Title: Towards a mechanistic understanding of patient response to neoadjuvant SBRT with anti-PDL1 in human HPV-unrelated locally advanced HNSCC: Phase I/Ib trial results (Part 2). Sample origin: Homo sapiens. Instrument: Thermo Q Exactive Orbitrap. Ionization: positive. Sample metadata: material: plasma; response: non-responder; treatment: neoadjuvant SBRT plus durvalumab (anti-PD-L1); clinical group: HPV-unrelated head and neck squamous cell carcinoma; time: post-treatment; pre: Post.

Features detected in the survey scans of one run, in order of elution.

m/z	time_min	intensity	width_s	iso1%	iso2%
98.014	1.71	1.4e5	58	-	-
227.982	1.71	9.6e4	7	-	-
310.021	1.71	9.1e4	4	-	-
79.498	1.71	8.8e4	42	-	-
100.957	1.71	8.1e4	55	-	-
224.988	1.71	8.1e4	4	-	-
389.988	1.71	7.8e4	2	-	-
140.962	1.71	7.8e4	55	-	-
127.967	1.71	6.1e4	8	-	-
156.981	1.71	5.6e4	10	-	-
142.967	1.71	5.0e4	52	-	-
354.011	1.72	3.5e5	3	-	-
349.007	1.72	3.4e5	45	-	-
177.952	1.72	3.3e5	16	-	-
167.013	1.72	3.1e5	6	-	-
201.008	1.72	3.0e5	6	-	-
148.953	1.72	2.6e5	1	-	-
137.987	1.72	2.6e5	5	-	-
74.096	1.72	2.5e5	5	-	-
178.991	1.72	2.5e5	12	-	-
107.070	1.72	2.5e5	62	-	-
98.961	1.72	2.1e5	52	-	-
219.043	1.72	2.1e5	2	-	-
154.967	1.72	2.0e5	50	-	-
147.977	1.72	2.0e5	1	-	-
111.984	1.72	1.9e5	7	-	-
88.112	1.72	1.8e5	9	-	-
151.035	1.72	1.7e5	51	-	-
125.972	1.72	1.7e5	23	-	-
188.978	1.72	1.7e5	13	-	-
324.217	1.72	1.6e5	11	-	-
89.060	1.72	1.6e5	62	-	-
178.949	1.72	1.5e5	7	-	-
165.983	1.72	1.5e5	5	-	-
334.911	1.72	1.4e5	7	-	-
203.994	1.72	1.4e5	2	-	-
356.009	1.72	1.4e5	2	-	-
152.995	1.72	1.4e5	13	-	-
378.041	1.72	1.3e5	13	-	-
182.962	1.72	1.3e5	13	-	-
180.159	1.72	1.2e5	12	-	-
131.962	1.72	1.2e5	2	-	-
631.803	1.72	1.1e5	2	-	-
165.031	1.72	1.1e5	34	-	-
199.029	1.72	1.1e5	10	-	-
168.999	1.72	1.0e5	4	-	-
171.034	1.72	1.0e5	10	-	-
333.914	1.72	9.2e4	7	-	-
143.118	1.72	8.4e4	2	-	-
199.001	1.72	8.1e4	44	-	-
141.091	1.72	7.9e4	56	-	-
169.122	1.72	7.7e4	6	-	-
127.972	1.72	7.6e4	51	-	-
196.993	1.72	7.5e4	7	-	-
119.014	1.72	7.0e4	3	-	-
155.994	1.72	7.0e4	4	-	-
331.915	1.72	6.8e4	29	-	-
301.140	1.72	6.6e4	4	-	-
125.529	1.72	6.6e4	13	-	-
292.887	1.72	6.5e4	3	-	-
351.019	1.72	6.2e4	4	-	-
157.086	1.72	5.9e4	22	-	-
197.992	1.72	5.9e4	4	-	-
323.885	1.72	5.5e4	5	-	-
289.980	1.72	5.2e4	8	-	-
493.995	1.72	5.0e4	4	-	-
288.003	1.72	4.9e4	20	-	-
332.916	1.72	4.9e4	6	-	-
326.937	1.72	3.9e4	12	-	-
170.118	1.73	3.2e5	2	-	-
126.091	1.73	2.9e5	2	-	-
296.993	1.73	2.4e5	1	-	-
297.990	1.73	2.3e5	1	-	-
136.112	1.73	1.7e5	2	-	-
298.989	1.73	1.5e5	1	-	-
110.522	1.73	1.1e5	3	-	-
142.987	1.73	8.2e4	4	-	-
142.984	1.73	7.8e4	5	-	-
127.075	1.73	6.8e4	16	-	-
183.989	1.73	6.7e4	7	-	-
221.994	1.73	4.9e4	3	-	-
214.004	1.73	4.8e4	17	-	-
91.507	1.73	4.7e4	4	-	-
133.101	1.73	4.3e4	54	-	-
228.232	1.73	4.2e4	54	-	-
138.055	1.73	3.7e4	35	-	-
119.085	1.73	3.1e5	1	-	-
143.073	1.73	2.7e5	1	-	-
195.113	1.73	2.4e5	2	-	-
95.085	1.73	2.1e5	1	-	-
117.057	1.73	1.7e5	1	-	-
149.988	1.73	1.0e5	13	-	-
283.175	1.73	9.9e4	2	-	-
112.517	1.73	9.3e4	4	-	-
109.101	1.73	9.2e4	2	-	-
81.070	1.73	6.5e4	6	-	-
173.081	1.73	5.7e4	13	-	-
166.004	1.73	4.3e4	12	-	-
123.080	1.73	4.2e4	6	-	-
235.169	1.73	3.0e4	7	-	-
300.201	1.74	1.9e5	2	-	-
344.227	1.74	3.4e5	2	-	-
112.967	1.74	8.1e4	9	-	-
215.010	1.74	4.5e4	4	-	-
313.085	1.75	2.9e5	1	-	-
143.981	1.75	2.7e5	20	-	-
150.996	1.75	1.9e5	5	-	-
142.991	1.75	1.8e5	60	-	-
242.034	1.75	1.6e5	6	-	-
143.107	1.75	1.3e5	2	-	-
123.040	1.75	1.3e5	12	-	-
174.112	1.75	1.1e5	1	-	-
194.118	1.75	1.0e5	2	-	-
397.071	1.75	9.7e4	4	-	-
514.202	1.75	9.5e4	2	-	-
125.096	1.75	8.3e4	3	-	-
187.096	1.75	7.4e4	7	-	-
305.017	1.75	6.1e4	1	-	-
192.022	1.75	6.0e4	3	-	-
237.020	1.75	5.9e4	3	-	-
184.018	1.75	4.1e4	4	-	-
130.159	1.75	3.2e5	1	-	-
94.045	1.75	2.2e5	11	-	-
167.107	1.75	1.1e5	5	-	-
180.990	1.75	9.1e4	28	-	-
190.050	1.75	9.0e4	2	-	-
166.999	1.75	5.8e4	4	-	-
95.060	1.75	5.5e4	2	-	-
112.520	1.76	2.4e5	4	-	-
175.054	1.76	2.0e5	2	-	-
176.143	1.76	1.2e5	3	-	-
829.696	1.76	3.4e5	1	-	-
663.857	1.76	3.3e5	1	-	-
664.158	1.76	3.1e5	1	-	-
942.953	1.76	2.9e5	1	-	-
190.089	1.76	2.9e5	1	-	-
664.057	1.76	2.7e5	1	-	-
942.852	1.76	2.6e5	1	93	-
663.958	1.76	2.6e5	1	-	-
737.396	1.76	2.6e5	1	201	-
737.507	1.76	2.5e5	1	118	-
85.078	1.76	1.6e5	5	-	-
942.753	1.76	1.2e5	2	169	-
260.185	1.77	3.0e5	1	-	-
130.050	1.77	2.4e5	2	-	-
566.427	1.77	2.3e5	1	-	-
197.128	1.77	1.8e5	2	-	-
189.148	1.77	1.2e5	2	-	-
239.175	1.77	9.5e4	2	-	-
171.138	1.78	2.6e5	3	-	-
966.386	1.78	2.2e5	2	93	-
966.442	1.79	2.8e5	2	-	-
959.382	1.79	2.2e5	2	-	-
105.033	1.79	2.0e5	2	-	-
185.165	1.79	1.9e5	2	-	-
965.607	1.79	1.7e5	2	-	-
959.438	1.79	1.6e5	1	-	-
908.995	1.79	1.5e5	2	-	-
881.752	1.79	1.7e5	2	-	-
959.273	1.79	1.7e5	2	-	-
213.141	1.79	1.5e5	1	-	-
174.185	1.79	1.3e5	1	-	-
915.576	1.79	1.0e5	1	-	-
183.102	1.79	7.2e4	9	-	-
257.167	1.80	2.0e5	2	-	-
200.018	1.80	1.4e5	10	-	-
149.117	1.80	1.1e5	2	-	-
575.145	1.80	1.1e5	3	-	-
558.119	1.80	9.8e4	3	-	-
354.012	1.80	6.9e4	4	-	-
90.055	1.80	6.6e4	7	-	-
245.138	1.80	6.2e4	1	-	-
154.967	1.80	6.0e4	4	-	-
112.519	1.80	3.1e5	3	-	-
211.144	1.80	2.6e5	3	-	-
108.023	1.80	1.5e5	14	-	-
204.105	1.80	1.0e5	1	-	-
169.086	1.80	7.0e4	4	-	-
73.065	1.80	6.8e4	4	-	-
155.994	1.80	6.7e4	5	-	-
119.014	1.80	5.6e4	6	-	-
300.216	1.81	1.2e5	2	-	-
342.015	1.81	8.3e4	7	-	-
224.988	1.81	6.8e4	4	-	-
159.986	1.81	5.1e4	7	-	-
332.243	1.81	3.5e5	1	-	-
110.522	1.81	2.1e5	5	-	-
182.022	1.81	1.5e5	11	-	-
169.122	1.81	1.3e5	3	-	-
93.037	1.81	1.1e5	3	-	-
125.529	1.81	8.9e4	6	-	-
333.913	1.81	7.5e4	2	-	-
458.202	1.81	6.7e4	2	-	-
173.137	1.81	6.4e4	2	-	-
190.050	1.81	5.5e4	6	-	-
391.284	1.81	5.3e4	7	-	-
208.039	1.81	4.7e4	4	-	-
124.087	1.82	2.8e5	8	-	-
213.983	1.82	2.3e5	9	-	-
138.995	1.82	1.9e5	10	-	-
